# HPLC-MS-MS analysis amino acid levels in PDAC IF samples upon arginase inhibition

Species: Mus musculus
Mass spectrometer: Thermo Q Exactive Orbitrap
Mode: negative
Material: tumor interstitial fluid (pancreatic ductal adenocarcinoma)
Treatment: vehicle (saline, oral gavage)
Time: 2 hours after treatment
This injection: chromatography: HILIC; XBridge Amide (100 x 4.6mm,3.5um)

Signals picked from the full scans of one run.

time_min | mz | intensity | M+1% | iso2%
6.32 | 208.9028 | 5.4e4 | - | -
6.32 | 180.0338 | 5.1e4 | - | -
6.32 | 142.0147 | 4.4e4 | - | -
6.32 | 252.9784 | 4.2e4 | - | -
6.34 | 122.9758 | 4.5e5 | - | -
6.34 | 208.9349 | 3.6e5 | - | -
6.34 | 154.0446 | 3.4e5 | - | -
6.34 | 407.2808 | 2.6e5 | 32 | -
6.34 | 117.9969 | 1.5e5 | - | -
6.34 | 210.9317 | 1.4e5 | - | -
6.34 | 143.0715 | 1.4e5 | - | -
6.34 | 232.9249 | 1.2e5 | - | -
6.34 | 476.1830 | 7.8e4 | - | -
6.34 | 378.2418 | 7.4e4 | - | -
6.34 | 160.0438 | 6.0e4 | - | -
6.34 | 210.9724 | 5.9e4 | - | -
6.34 | 336.9712 | 5.7e4 | - | -
6.34 | 191.1151 | 5.1e4 | - | -
6.34 | 126.0561 | 4.1e4 | - | -
6.34 | 288.9093 | 3.4e4 | - | -
6.36 | 172.9581 | 3.9e5 | - | -
6.36 | 71.0503 | 3.2e5 | - | -
6.36 | 261.1342 | 3.0e5 | - | -
6.36 | 293.0547 | 2.6e5 | - | -
6.36 | 305.0879 | 1.9e5 | - | -
6.36 | 159.0664 | 1.1e5 | - | -
6.36 | 118.0299 | 1.1e5 | - | -
6.36 | 309.1708 | 1.0e5 | - | -
6.36 | 220.0651 | 1.0e5 | - | -
6.36 | 377.1143 | 8.9e4 | - | -
6.36 | 346.1148 | 8.7e4 | - | -
6.36 | 208.9992 | 8.6e4 | - | -
6.36 | 295.0517 | 8.3e4 | - | -
6.36 | 196.9945 | 7.2e4 | - | -
6.36 | 232.9792 | 7.0e4 | - | -
6.36 | 209.0677 | 7.0e4 | - | -
6.36 | 286.9121 | 6.7e4 | - | -
6.36 | 352.9453 | 6.6e4 | - | -
6.36 | 209.0981 | 5.5e4 | - | -
6.36 | 199.0124 | 5.4e4 | - | -
6.36 | 209.9343 | 4.7e4 | - | -
6.36 | 412.9577 | 4.6e4 | - | -
6.36 | 148.0439 | 4.3e4 | - | -
6.36 | 154.9475 | 4.2e4 | - | -
6.36 | 218.9990 | 3.4e4 | - | -
6.39 | 90.0189 | 5.9e5 | - | -
6.39 | 125.0245 | 3.5e5 | - | -
6.39 | 352.0677 | 3.3e5 | - | -
6.39 | 161.0820 | 1.9e5 | - | -
6.39 | 225.0439 | 1.4e5 | - | -
6.39 | 257.0782 | 1.3e5 | - | -
6.39 | 260.0410 | 1.2e5 | - | -
6.39 | 345.0943 | 1.2e5 | - | -
6.39 | 134.0612 | 1.2e5 | - | -
6.39 | 174.0230 | 1.2e5 | - | -
6.39 | 308.0991 | 1.1e5 | - | -
6.39 | 117.0514 | 1.1e5 | - | -
6.39 | 89.0218 | 8.9e4 | - | -
6.39 | 84.0095 | 8.3e4 | - | -
6.39 | 127.8974 | 7.2e4 | - | -
6.39 | 323.0987 | 5.8e4 | - | -
6.39 | 182.9967 | 5.2e4 | - | -
6.41 | 123.9021 | 5.7e5 | - | -
6.41 | 309.0829 | 5.6e5 | 13 | -
6.41 | 197.0318 | 2.3e5 | - | -
6.41 | 264.0351 | 1.8e5 | - | -
6.41 | 197.0069 | 1.8e5 | - | -
6.41 | 144.9675 | 1.7e5 | - | -
6.41 | 257.1761 | 1.5e5 | - | -
6.41 | 203.0928 | 1.4e5 | - | -
6.41 | 160.9415 | 1.2e5 | - | -
6.41 | 160.0406 | 8.4e4 | - | -
6.41 | 212.9810 | 7.9e4 | - | -
6.41 | 138.0198 | 7.3e4 | - | -
6.41 | 188.0354 | 5.6e4 | - | -
6.41 | 146.9646 | 5.5e4 | - | -
6.41 | 92.0477 | 5.0e4 | - | -
6.41 | 295.0311 | 4.8e4 | - | -
6.41 | 161.0093 | 3.9e4 | - | -
6.41 | 65.2578 | 3.9e4 | - | -
6.41 | 126.0197 | 3.7e4 | - | -
6.43 | 236.0048 | 7.6e5 | 9 | -
6.43 | 124.9881 | 5.3e5 | - | -
6.43 | 169.0120 | 2.2e5 | - | -
6.43 | 370.0786 | 2.1e5 | - | -
6.43 | 184.9860 | 1.6e5 | - | -
6.43 | 282.0456 | 1.3e5 | - | -
6.43 | 188.0931 | 1.2e5 | - | -
6.43 | 177.0230 | 1.2e5 | - | -
6.43 | 244.9978 | 1.1e5 | - | -
6.43 | 156.0304 | 9.8e4 | - | -
6.43 | 229.0027 | 9.8e4 | - | -
6.43 | 288.0364 | 9.2e4 | - | -
6.43 | 127.0038 | 7.7e4 | - | -
6.43 | 280.0675 | 6.5e4 | - | -
6.43 | 115.0765 | 6.2e4 | - | -
6.43 | 140.9832 | 5.9e4 | - | -
6.43 | 218.0307 | 5.4e4 | - | -
6.43 | 112.0041 | 5.4e4 | - | -
6.43 | 227.0333 | 5.1e4 | - | -
6.43 | 127.0766 | 2.9e4 | - | -
6.46 | 347.0260 | 8.5e5 | 12 | -
6.46 | 365.0367 | 4.3e5 | - | -
6.46 | 281.0513 | 2.0e5 | - | -
6.46 | 383.0474 | 1.7e5 | - | -
6.46 | 196.9859 | 1.5e5 | - | -
6.46 | 172.0254 | 1.2e5 | - | -
6.46 | 325.0777 | 9.7e4 | - | -
6.46 | 226.8714 | 8.0e4 | - | -
6.46 | 307.0672 | 7.7e4 | - | -
6.46 | 94.0298 | 7.5e4 | - | -
6.46 | 383.0029 | 7.1e4 | - | -
6.46 | 154.0147 | 6.8e4 | - | -
6.46 | 167.0352 | 5.8e4 | - | -
6.46 | 226.9572 | 5.0e4 | - | -
6.46 | 180.0879 | 4.9e4 | - | -
6.46 | 287.0019 | 4.8e4 | - | -
6.46 | 68.9979 | 3.8e4 | - | -
6.46 | 197.0932 | 3.8e4 | - | -
6.46 | 213.1498 | 3.4e4 | - | -
6.46 | 290.9451 | 2.7e4 | - | -
6.48 | 200.0202 | 3.6e5 | - | -
6.48 | 83.0142 | 3.5e5 | - | -
6.48 | 235.9968 | 1.7e5 | - | -
6.48 | 270.9860 | 1.4e5 | - | -
6.48 | 382.0631 | 9.6e4 | - | -
6.48 | 226.9050 | 8.1e4 | - | -
6.48 | 237.9937 | 6.7e4 | - | -
6.48 | 118.0146 | 5.6e4 | - | -
6.48 | 173.0192 | 5.0e4 | - | -
6.48 | 381.0789 | 3.1e4 | - | -
6.51 | 102.0196 | 4.0e5 | - | -
6.51 | 114.9364 | 1.6e5 | - | -
6.51 | 309.0465 | 6.8e4 | - | -
6.51 | 305.0128 | 5.1e4 | - | -
6.51 | 129.0144 | 5.1e4 | - | -
6.51 | 89.0375 | 3.8e4 | - | -
6.53 | 190.0545 | 6.2e5 | - | -
6.53 | 364.0526 | 3.0e5 | 15 | 29
6.53 | 251.0411 | 1.7e5 | - | -
6.53 | 137.0246 | 1.7e5 | - | -
6.53 | 208.0616 | 1.3e5 | - | -
6.53 | 175.0249 | 1.3e5 | - | -
6.53 | 235.9736 | 1.2e5 | - | -
6.53 | 364.0706 | 1.1e5 | - | -
6.53 | 291.0358 | 9.7e4 | - | -
6.53 | 220.9959 | 8.5e4 | - | -
6.53 | 255.0122 | 8.4e4 | - | -
6.53 | 255.1601 | 5.0e4 | - | -
6.53 | 226.0240 | 4.3e4 | - | -
6.53 | 235.0345 | 4.3e4 | - | -
6.53 | 368.9635 | 4.0e4 | - | -
6.53 | 173.0927 | 3.5e4 | - | -
6.53 | 97.0293 | 3.5e4 | - | -
6.53 | 121.0393 | 3.4e4 | - | -
6.53 | 330.9984 | 3.3e4 | - | -
6.53 | 127.0513 | 3.3e4 | - | -
6.53 | 247.0039 | 3.2e4 | - | -
6.53 | 352.9896 | 3.0e4 | - | -
6.53 | 119.0392 | 2.9e4 | - | -
6.53 | 60.0186 | 2.7e4 | - | -
6.56 | 254.0154 | 7.2e5 | 8 | -
6.56 | 227.0150 | 3.8e5 | - | -
6.56 | 204.1005 | 1.8e5 | - | -
6.56 | 253.0313 | 1.3e5 | - | -
6.56 | 130.0147 | 1.0e5 | - | -
6.56 | 382.0817 | 9.6e4 | - | -
6.56 | 250.0568 | 9.1e4 | - | -
6.56 | 221.0301 | 8.9e4 | - | -
6.56 | 158.9951 | 8.5e4 | - | -
6.56 | 158.1187 | 7.7e4 | - | -
6.56 | 116.9346 | 7.3e4 | - | -
6.56 | 181.0120 | 6.4e4 | - | -
6.56 | 373.0782 | 5.8e4 | - | -
6.56 | 216.0149 | 4.0e4 | - | -
6.56 | 395.0473 | 2.9e4 | - | -
6.58 | 151.0613 | 8.3e5 | 5 | -
6.58 | 201.0257 | 6.7e5 | - | -
6.58 | 263.0406 | 3.3e5 | 11 | -
6.58 | 181.0508 | 2.3e5 | 14 | -
6.58 | 314.9801 | 2.2e5 | 12 | -
6.58 | 156.9978 | 1.2e5 | - | -
6.58 | 348.0400 | 9.2e4 | - | -
6.58 | 113.0357 | 9.1e4 | - | -
6.58 | 207.0511 | 8.8e4 | - | -
6.58 | 191.0733 | 7.8e4 | - | -
6.58 | 355.0675 | 7.0e4 | - | -
6.58 | 219.0075 | 5.9e4 | - | -
6.58 | 178.0303 | 5.7e4 | - | -
6.58 | 148.0615 | 5.6e4 | - | -
6.58 | 352.0470 | 5.5e4 | - | -
6.58 | 396.9835 | 5.5e4 | - | -
6.58 | 202.9875 | 5.3e4 | - | -
6.58 | 156.9377 | 3.8e4 | - | -
6.58 | 321.0832 | 3.7e4 | - | -
6.58 | 370.0575 | 3.6e4 | - | -
6.58 | 120.0204 | 3.1e4 | - | -
6.58 | 136.0400 | 3.1e4 | - | -
6.58 | 303.0716 | 1.9e4 | - | -
6.61 | 267.1085 | 3.2e5 | 15 | -
6.61 | 245.0303 | 2.6e5 | - | -
6.61 | 299.0065 | 2.0e5 | - | -
6.61 | 125.9002 | 1.8e5 | - | -
6.61 | 201.1133 | 1.7e5 | - | -
6.61 | 176.0388 | 1.7e5 | - | -
6.61 | 203.0232 | 9.3e4 | - | -
6.61 | 94.9807 | 9.0e4 | - | -
6.61 | 262.0567 | 8.8e4 | - | -
6.61 | 202.0722 | 8.2e4 | - | -
6.61 | 174.9926 | 4.5e4 | - | -
6.61 | 89.0556 | 4.4e4 | - | -
6.61 | 350.0556 | 4.3e4 | - | -
6.61 | 171.0431 | 4.2e4 | - | -
6.61 | 232.9248 | 3.7e4 | - | -
6.61 | 115.0595 | 3.7e4 | - | -
6.61 | 207.0875 | 3.5e4 | - | -
6.61 | 283.0287 | 3.4e4 | - | -
6.61 | 89.0151 | 3.2e4 | - | -
6.61 | 140.9976 | 3.0e4 | - | -
6.61 | 157.0440 | 2.8e4 | - | -
6.61 | 150.0562 | 2.5e4 | - | -
6.63 | 238.0489 | 1.0e5 | - | -
6.63 | 254.9679 | 1.0e5 | - | -
6.63 | 141.0216 | 9.0e4 | - | -
6.63 | 374.9928 | 5.7e4 | - | -
6.63 | 140.9716 | 4.4e4 | - | -
6.63 | 245.0126 | 4.3e4 | - | -
6.63 | 143.9915 | 4.2e4 | - | -
6.63 | 321.0469 | 3.5e4 | - | -
6.63 | 105.9604 | 3.0e4 | - | -
6.63 | 198.9758 | 2.8e4 | - | -
6.63 | 125.0434 | 2.4e4 | - | -
6.65 | 311.0523 | 7.4e5 | 12 | -
6.65 | 329.0631 | 3.1e5 | 15 | -
6.65 | 134.0474 | 2.7e5 | - | -
6.65 | 223.0201 | 2.0e5 | - | -
6.65 | 326.1109 | 1.9e5 | - | -
6.65 | 238.9939 | 1.7e5 | - | -
6.65 | 158.9120 | 1.7e5 | - | -
6.65 | 302.0663 | 1.5e5 | - | -
6.65 | 142.9754 | 1.3e5 | - | -
6.65 | 169.8777 | 1.1e5 | - | -
6.65 | 141.0110 | 1.1e5 | - | -
6.65 | 328.0792 | 8.6e4 | - | -
6.65 | 320.0447 | 8.0e4 | - | -
6.65 | 116.0255 | 7.8e4 | - | -
6.65 | 151.0403 | 7.5e4 | - | -
6.65 | 202.0263 | 7.4e4 | - | -
6.65 | 135.0662 | 7.1e4 | - | -
6.65 | 338.0556 | 6.2e4 | - | -
6.65 | 304.0633 | 6.0e4 | - | -
6.65 | 266.0893 | 5.2e4 | - | -
6.65 | 320.9972 | 4.5e4 | - | -
6.65 | 141.0791 | 4.3e4 | - | -
6.65 | 138.9876 | 4.0e4 | - | -
6.65 | 180.0378 | 3.1e4 | - | -
6.65 | 141.0360 | 3.0e4 | - | -
6.68 | 303.0836 | 5.3e5 | 15 | -
6.68 | 138.0561 | 3.7e5 | - | -
6.68 | 93.0458 | 2.9e5 | - | -
6.68 | 177.0406 | 2.5e5 | - | -
6.68 | 195.0874 | 1.6e5 | - | -
6.68 | 167.8777 | 1.3e5 | - | -
6.68 | 138.0332 | 1.2e5 | - | -
6.68 | 147.0664 | 1.1e5 | - | -
6.68 | 381.1057 | 8.6e4 | - | -
6.68 | 135.0254 | 8.4e4 | - | -
6.68 | 182.0462 | 7.8e4 | - | -
6.68 | 60.0199 | 5.9e4 | - | -
6.68 | 141.0244 | 5.1e4 | - | -
6.68 | 187.0016 | 5.1e4 | - | -
6.68 | 141.0622 | 4.5e4 | - | -
6.68 | 124.0017 | 4.0e4 | - | -
6.68 | 218.9991 | 3.1e4 | - | -
6.70 | 146.0282 | 2.4e5 | - | -
6.70 | 295.0673 | 2.2e5 | - | -
6.70 | 127.0014 | 2.0e5 | - | -
6.70 | 136.0284 | 1.9e5 | - | -
6.70 | 306.0582 | 1.9e5 | - | -
6.70 | 277.0566 | 1.8e5 | - | -
6.70 | 217.0343 | 1.5e5 | - | -
6.70 | 233.0082 | 1.4e5 | - | -
6.70 | 122.0856 | 1.3e5 | - | -
6.70 | 208.9642 | 1.2e5 | - | -
6.70 | 192.9899 | 1.1e5 | - | -
6.70 | 321.1477 | 8.0e4 | - | -
6.70 | 341.0398 | 6.4e4 | - | -
6.70 | 203.0497 | 5.2e4 | - | -
6.70 | 138.0935 | 4.6e4 | - | -
6.70 | 136.9769 | 3.9e4 | - | -
6.70 | 285.2708 | 3.4e4 | - | -
6.72 | 186.1137 | 1.1e5 | - | -
6.72 | 171.0276 | 7.8e4 | - | -
6.72 | 222.0773 | 4.3e4 | - | -
6.72 | 269.2487 | 3.6e4 | - | -
6.72 | 251.0787 | 2.9e4 | - | -
6.72 | 102.0277 | 2.4e4 | - | -
6.75 | 96.9697 | 6.7e5 | - | -
6.75 | 132.9465 | 5.3e5 | - | -
6.75 | 197.8080 | 4.7e5 | - | -
6.75 | 132.9003 | 3.9e5 | - | -
6.75 | 171.0081 | 3.6e5 | - | -
6.75 | 132.8679 | 3.3e5 | - | -
6.75 | 137.8919 | 2.6e5 | - | -
6.75 | 98.9667 | 2.1e5 | - | -
6.75 | 165.0194 | 1.8e5 | - | -
6.75 | 258.9919 | 1.5e5 | - | -
6.75 | 178.0181 | 1.2e5 | - | -
6.75 | 196.0286 | 1.1e5 | - | -
6.75 | 175.0015 | 9.7e4 | - | -
6.75 | 150.8867 | 9.3e4 | - | -
6.75 | 273.0075 | 7.2e4 | - | -
6.75 | 119.9470 | 7.2e4 | - | -
6.75 | 161.0821 | 4.8e4 | - | -
6.75 | 266.9222 | 3.3e4 | - | -
6.75 | 241.0305 | 3.3e4 | - | -
6.75 | 257.1762 | 2.3e4 | - | -
6.77 | 116.9725 | 7.8e5 | - | -
6.77 | 192.9587 | 5.6e5 | 6 | 26
6.77 | 165.8375 | 4.8e5 | - | -
6.77 | 163.8405 | 4.6e5 | - | -
6.77 | 226.9848 | 3.3e5 | - | -
6.77 | 162.8392 | 3.3e5 | - | -
6.77 | 160.8421 | 3.2e5 | - | -
6.77 | 173.0056 | 3.2e5 | - | -
6.77 | 245.0070 | 2.5e5 | - | -
6.77 | 118.9696 | 2.4e5 | - | -
6.77 | 153.8686 | 1.8e5 | 21 | 72
6.77 | 134.9436 | 1.5e5 | - | -
6.77 | 227.1248 | 1.5e5 | - | -
6.77 | 257.8192 | 1.4e5 | - | -
6.77 | 213.0171 | 1.3e5 | - | -
6.77 | 226.9028 | 1.3e5 | - | -
6.77 | 166.8608 | 1.2e5 | - | -
6.77 | 182.8345 | 1.2e5 | - | -
6.77 | 184.8317 | 1.2e5 | - | -
6.77 | 255.8220 | 1.2e5 | - | -
6.77 | 228.9816 | 1.1e5 | - | -
6.77 | 244.0228 | 1.1e5 | - | -
6.77 | 168.8577 | 1.1e5 | - | -
6.77 | 214.9966 | 8.5e4 | - | -
6.77 | 152.8838 | 7.6e4 | - | -
6.77 | 176.9812 | 7.5e4 | - | -
6.77 | 247.0042 | 7.4e4 | - | -
6.77 | 86.0000 | 6.1e4 | - | -
6.77 | 164.0580 | 5.2e4 | - | -
6.77 | 161.0092 | 4.7e4 | - | -
6.77 | 166.9839 | 4.5e4 | - | -
6.77 | 178.9785 | 3.0e4 | - | -
6.80 | 130.8893 | 8.6e5 | - | -
6.80 | 162.8426 | 5.8e5 | - | -
6.80 | 164.8397 | 4.8e5 | - | -
6.80 | 210.9317 | 4.1e5 | - | -
6.80 | 132.8865 | 3.2e5 | - | -
6.80 | 281.0544 | 2.7e5 | - | -
6.80 | 170.9113 | 2.5e5 | - | -
6.80 | 155.9113 | 2.0e5 | - | -
6.80 | 163.0249 | 1.7e5 | - | -
6.80 | 157.9083 | 1.3e5 | 20 | -
6.80 | 152.9366 | 1.3e5 | - | -
6.80 | 220.9711 | 1.1e5 | - | -
6.80 | 283.0518 | 9.3e4 | - | -
6.80 | 215.0149 | 5.9e4 | - | -
6.80 | 250.9815 | 4.6e4 | - | -
6.80 | 167.0351 | 4.3e4 | - | -
6.80 | 211.9309 | 3.6e4 | - | -
6.80 | 152.8721 | 3.2e4 | - | -
6.82 | 144.8698 | 6.6e5 | - | -
6.82 | 146.8668 | 5.1e5 | - | -
6.82 | 168.9143 | 3.7e5 | - | -
6.82 | 148.8638 | 1.8e5 | - | -
6.82 | 154.9339 | 8.9e4 | - | -
6.82 | 151.0071 | 7.3e4 | - | -
6.82 | 312.9084 | 4.5e4 | - | -
6.82 | 180.0338 | 3.3e4 | - | -
6.85 | 124.9915 | 6.2e5 | - | -
6.85 | 178.0512 | 1.3e5 | - | -
6.85 | 330.9191 | 1.1e5 | - | -
6.85 | 152.0024 | 9.8e4 | - | -
6.85 | 174.9644 | 6.6e4 | - | -
6.85 | 104.0434 | 6.5e4 | - | -
6.85 | 332.9160 | 4.4e4 | - | -
6.85 | 276.9318 | 4.2e4 | - | -
6.85 | 327.2333 | 4.2e4 | - | -
6.85 | 329.9228 | 2.3e4 | - | -
6.87 | 86.0252 | 2.2e5 | - | -
6.87 | 128.0716 | 9.0e4 | - | -
6.87 | 239.1653 | 4.9e4 | - | -
6.87 | 213.1496 | 3.1e4 | - | -
6.87 | 216.9055 | 2.1e4 | - | -
6.90 | 241.1808 | 3.1e4 | - | -
6.90 | 78.9192 | 2.7e4 | - | -
6.92 | 128.0299 | 6.3e4 | - | -
6.92 | 262.0598 | 3.7e4 | - | -
6.92 | 148.0075 | 3.2e4 | - | -
6.92 | 80.9172 | 2.5e4 | - | -
6.92 | 127.0170 | 2.5e4 | - | -
6.95 | 124.9915 | 8.4e5 | - | -
6.95 | 127.9435 | 3.5e4 | - | -
6.95 | 126.9873 | 3.4e4 | - | -
